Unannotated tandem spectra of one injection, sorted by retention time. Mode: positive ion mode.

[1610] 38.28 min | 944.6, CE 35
>70%: m/z 797.6
10-30%: m/z 457.2	552.3	570.3	779.6	923.4
<10%: m/z 326.0	344.2	375.3	412.2	429.3	439.3	454.4	488.5	525.4	534.3	542.5	555.5	583.5	601.5	651.5	684.4	698.4	712.6	730.4	769.6	925.8	926.7

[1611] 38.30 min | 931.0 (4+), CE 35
>70%: m/z 1162.9
10-30%: m/z 755.5	792.5	881.8	882.7	1014.6	1086.9	1105.1	1105.9	1122.2	1122.9	1196.0	1214.8	1257.8
<10%: m/z 756.5	833.3	979.6	980.4	1029.2	1029.8	1079.6	1139.5	1156.6	1157.3	1200.2	1200.8	1215.8	1327.7

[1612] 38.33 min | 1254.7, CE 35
>70%: m/z 1107.7
10-30%: m/z 749.5	767.3	862.5	880.5	1089.7
<10%: m/z 439.2	507.2	552.1	586.2	601.4	620.5	636.3	653.9	699.4	715.3	722.6	731.4	739.4	748.6	835.5	844.7	852.6	865.6	994.5	1008.5	1079.5	1236.8

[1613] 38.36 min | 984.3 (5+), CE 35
>70%: m/z 932.4	1243.1
30-70%: m/z 1080.3	1242.4
10-30%: m/z 911.2	928.1	957.1	967.6	969.2	1013.6	1051.0	1113.0	1113.7	1124.7	1193.6	1194.6	1197.9	1237.0
<10%: m/z 841.2	867.6	923.5	927.3	966.6	1081.0	1175.7	1176.6	1177.6	1197.2

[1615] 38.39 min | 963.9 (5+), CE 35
>70%: m/z 1204.3
10-30%: m/z 903.5	1152.2
<10%: m/z 539.1	548.0	882.4	931.7	1041.7	1074.6	1076.6	1077.7	1082.9	1094.6	1117.2	1117.8	1147.7	1171.8	1189.7	1198.2	1203.6	1207.7	1241.8	1271.0	1302.9	1308.6	1309.3	1326.8	1332.7

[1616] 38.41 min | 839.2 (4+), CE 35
>70%: m/z 770.7	826.1
30-70%: m/z 758.5	808.4	860.5	1200.0
10-30%: m/z 653.1	661.9	759.7	764.8	821.4	822.2	827.6	854.5	896.6	959.4	987.7	998.6	1155.6	1299.1
<10%: m/z 379.8	605.5	770.0	802.5	999.3	1016.7	1156.6	1290.2

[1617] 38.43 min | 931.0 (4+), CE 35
>70%: m/z 1162.5	1163.1
30-70%: m/z 1105.3	1122.5	1196.0
10-30%: m/z 740.1	755.5	792.5	833.2	881.8	882.6	964.6	979.9	1014.5	1015.6	1029.4	1079.6	1086.7	1087.4	1123.4	1139.9	1156.9	1200.2	1201.0	1214.8	1215.8	1258.2	1327.8

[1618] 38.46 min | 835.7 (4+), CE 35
>70%: m/z 822.5	1132.9
30-70%: m/z 758.6	975.9	1077.0	1132.1
10-30%: m/z 759.6	765.0	766.0	803.3	804.0	812.9	816.9	818.1	819.4	820.3	823.9	855.7	896.6	991.8	1009.0	1009.9	1031.5	1040.9	1066.9	1075.7	1096.9	1291.7

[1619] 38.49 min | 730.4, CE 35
>70%: m/z 712.5
30-70%: m/z 565.5	583.5
10-30%: m/z 484.3	488.5	547.5
<10%: m/z 242.2	243.1	356.2	358.3	375.4	443.2	466.5	471.2	617.4	622.1	658.3	666.6	686.4	694.5	695.5	707.9	709.4	710.7	713.5	717.8	720.4	721.1

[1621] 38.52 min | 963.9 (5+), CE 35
>70%: m/z 1204.1
10-30%: m/z 903.4	1152.1
<10%: m/z 539.0	595.4	1041.6	1074.6	1076.6	1078.3	1082.8	1094.5	1117.3	1147.6	1151.5	1198.2	1203.4	1205.8	1207.6	1241.7	1242.3	1270.7	1308.8	1332.3	1356.3

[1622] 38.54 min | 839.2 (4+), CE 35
>70%: m/z 758.6	770.6	826.1
30-70%: m/z 808.2	821.5	860.4	1298.8
10-30%: m/z 662.0	719.5	764.8	781.2	802.4	820.5	822.4	825.4	854.2	866.3	896.7	922.4	956.2	959.5	987.8	998.7	1016.9	1077.3	1199.7	1200.5	1212.1

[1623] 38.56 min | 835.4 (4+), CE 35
>70%: m/z 975.9	1132.3	1133.0
30-70%: m/z 758.6	822.4	1031.4	1040.5	1097.0
10-30%: m/z 555.4	759.5	803.6	812.7	817.4	818.2	855.6	952.0	976.7	1009.3	1010.0	1066.5	1067.4	1075.7	1077.2	1097.8	1123.4	1174.7
<10%: m/z 797.8	1124.3

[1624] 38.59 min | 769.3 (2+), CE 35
>70%: m/z 675.2	750.5
30-70%: m/z 674.4	751.6	759.6	760.5	1007.7
10-30%: m/z 511.1	636.5	637.5	665.6	676.1	683.6	732.4	733.2	738.1	746.6	747.6	748.7	893.6	894.6	895.6	920.6	1006.8	1136.8	1237.8	1290.1	1389.8

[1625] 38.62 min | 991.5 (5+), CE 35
>70%: m/z 1204.4
10-30%: m/z 680.1	729.6	822.5	823.1	823.9	903.6	965.6	968.9	974.5	979.1	1182.1	1186.8	1199.5	1203.7	1206.2	1214.9
<10%: m/z 730.4	930.0	930.7	972.5	973.6	1044.5	1161.0	1167.0	1207.1	1237.0	1304.0

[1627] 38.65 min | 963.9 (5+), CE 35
>70%: m/z 1204.1
10-30%: m/z 653.7	746.5	902.9	903.6	911.0	1147.5	1152.0
<10%: m/z 603.9	747.2	810.7	854.0	911.8	918.2	934.5	938.0	941.8	944.3	946.7	1076.5	1083.4	1126.6	1171.4	1172.3	1180.2	1207.5	1241.8	1308.7

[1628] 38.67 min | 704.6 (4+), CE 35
>70%: m/z 686.5	732.7
30-70%: m/z 526.6	535.2	585.0	668.2	677.2	685.9	687.2	695.9	768.0	824.5	874.3	890.5	909.8
10-30%: m/z 512.9	576.0	583.2	618.8	632.3	636.1	641.4	687.8	770.5	857.6	881.9	960.3	1009.7

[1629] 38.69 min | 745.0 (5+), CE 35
>70%: m/z 727.2
30-70%: m/z 664.5	671.0	726.5	735.8	833.2	879.7	979.8	1009.1
10-30%: m/z 579.1	622.9	649.5	650.6	673.0	679.6	681.8	707.2	714.6	717.3	722.6	728.7	729.9	732.5	882.6	917.3	936.1	946.3	1010.0

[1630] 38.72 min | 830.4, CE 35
>70%: m/z 424.1	442.2	555.1	812.6
30-70%: m/z 441.6	811.7
10-30%: m/z 258.3	276.2	329.0	389.4	395.6	414.0	813.7	820.2
<10%: m/z 328.4	684.5	708.2	716.3	739.5	782.7	786.1	793.8	800.3	802.8	806.2	808.6	809.5	814.9

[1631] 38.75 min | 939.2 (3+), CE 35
>70%: m/z 921.4	1168.7	1236.7	1237.8	1451.9
30-70%: m/z 585.1	669.5	765.4	874.9	893.6	894.7	897.6	908.4	916.9	917.8	920.5	1069.6	1074.8	1090.8	1169.8	1171.4	1172.6	1281.8	1286.5	1335.7	1347.9	1353.1	1364.7

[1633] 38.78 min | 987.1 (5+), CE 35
>70%: m/z 932.4	1242.9
30-70%: m/z 1080.5
10-30%: m/z 911.3	928.1	967.6	968.4	1013.6	1051.3	1207.6	1236.9
<10%: m/z 848.2	946.5	960.6	975.5	994.5	1074.5	1076.6	1107.4	1113.2	1113.9	1125.2	1156.1	1181.1	1189.6	1190.6	1208.6	1237.7

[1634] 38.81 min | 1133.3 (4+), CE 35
>70%: m/z 1440.6
30-70%: m/z 1113.7	1348.2	1669.8
10-30%: m/z 1076.3	1080.7	1175.6	1213.8	1237.4	1314.6	1421.6	1425.8	1426.5	1434.7	1475.7	1670.5
<10%: m/z 1071.9	1105.5	1107.8	1146.6	1231.5	1260.8	1261.4	1308.8	1314.0	1325.9	1402.4	1660.7

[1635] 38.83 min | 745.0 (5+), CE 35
>70%: m/z 879.8
30-70%: m/z 815.1	833.1	979.8
10-30%: m/z 464.4	588.9	611.5	617.8	649.5	664.6	713.9	726.7	727.5	775.4	792.9	833.7	870.7	880.8	882.5	917.1	926.1	932.5	936.0	936.7	943.7	977.5
<10%: m/z 607.9	701.3

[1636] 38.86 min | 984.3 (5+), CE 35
>70%: m/z 932.4	1242.7
30-70%: m/z 1080.3
10-30%: m/z 911.1	927.6	928.5	966.3	967.7	1013.9	1113.3	1193.4	1197.4	1198.7	1237.1	1238.0
<10%: m/z 899.2	923.9	942.3	946.4	953.4	972.6	1051.3	1074.7	1076.6	1108.6	1124.9	1177.6	1231.8

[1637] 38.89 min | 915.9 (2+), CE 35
>70%: m/z 854.5
30-70%: m/z 753.5	855.6	897.6	898.5	959.5
10-30%: m/z 409.4	595.4	735.7	754.5	857.0	864.5	871.3	894.2	899.7	967.6	977.5	1061.7	1078.5	1079.7	1082.7	1211.7	1236.8	1404.6	1422.6	1666.9	1667.9	1685.6

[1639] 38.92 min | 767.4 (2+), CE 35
>70%: m/z 918.6
10-30%: m/z 598.4	616.4	749.5	1017.7
<10%: m/z 499.4	517.3	580.4	581.5	599.5	637.6	673.8	683.1	731.3	739.1	740.2	748.8	750.4	754.9	757.7	917.6	934.0	934.7	1033.7	1068.5	1130.9	1218.0	1304.9

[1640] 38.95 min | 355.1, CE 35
>70%: m/z 267.0
10-30%: m/z 284.9
<10%: m/z 129.2	269.1	327.2	336.3	337.1	338.5	339.2

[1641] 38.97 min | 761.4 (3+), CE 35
>70%: m/z 750.3	1069.8
30-70%: m/z 605.6	744.3	917.3	920.8	961.6	1004.5	1020.4	1021.3	1060.3	1061.0
10-30%: m/z 596.7	612.2	653.7	705.0	705.6	745.1	833.1	833.7	856.3	882.8	920.2	962.7	976.9	1013.3	1069.1	1074.7

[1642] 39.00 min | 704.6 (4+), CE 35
>70%: m/z 686.5
30-70%: m/z 526.5	583.0	636.0	640.3	644.8	668.1	676.8	684.1	685.7	687.4	695.4	732.7	768.2
10-30%: m/z 576.5	618.9	641.7	660.7	669.4	682.2	689.1	696.0	776.5	824.7	833.2	860.0	874.3	890.5

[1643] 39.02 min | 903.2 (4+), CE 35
>70%: m/z 1074.7	1111.5	1112.3	1117.2
30-70%: m/z 1041.5	1042.2	1117.9	1172.2
10-30%: m/z 801.9	834.0	870.7	874.6	884.7	885.5	974.6	975.5	1012.8	1035.9	1068.9	1075.5	1105.5	1106.2	1165.9	1171.5
<10%: m/z 853.9	871.5	886.7	937.1

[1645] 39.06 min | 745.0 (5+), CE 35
>70%: m/z 833.2	879.7	979.7
30-70%: m/z 649.4	726.6	727.4	792.8	815.2	870.8	880.5	882.9	977.5
10-30%: m/z 464.2	508.1	588.9	608.2	617.9	664.5	681.4	698.6	766.5	833.8	865.5	917.1	926.2	932.6	936.5	1010.1

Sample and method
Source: Homo sapiens
Acquired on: Thermo LTQ XL
Run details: method: gel loaded with 2ug_Protein; material: sweat; fraction: gel slice I; treatment: exercise on treadmill; chromatography: Reversed phase; Easy-Spray PepMap 50µm x 150µm, 100Å, 2µm
Study: The in-gel proteomic characterization of exercise-induced sweat - (part III)
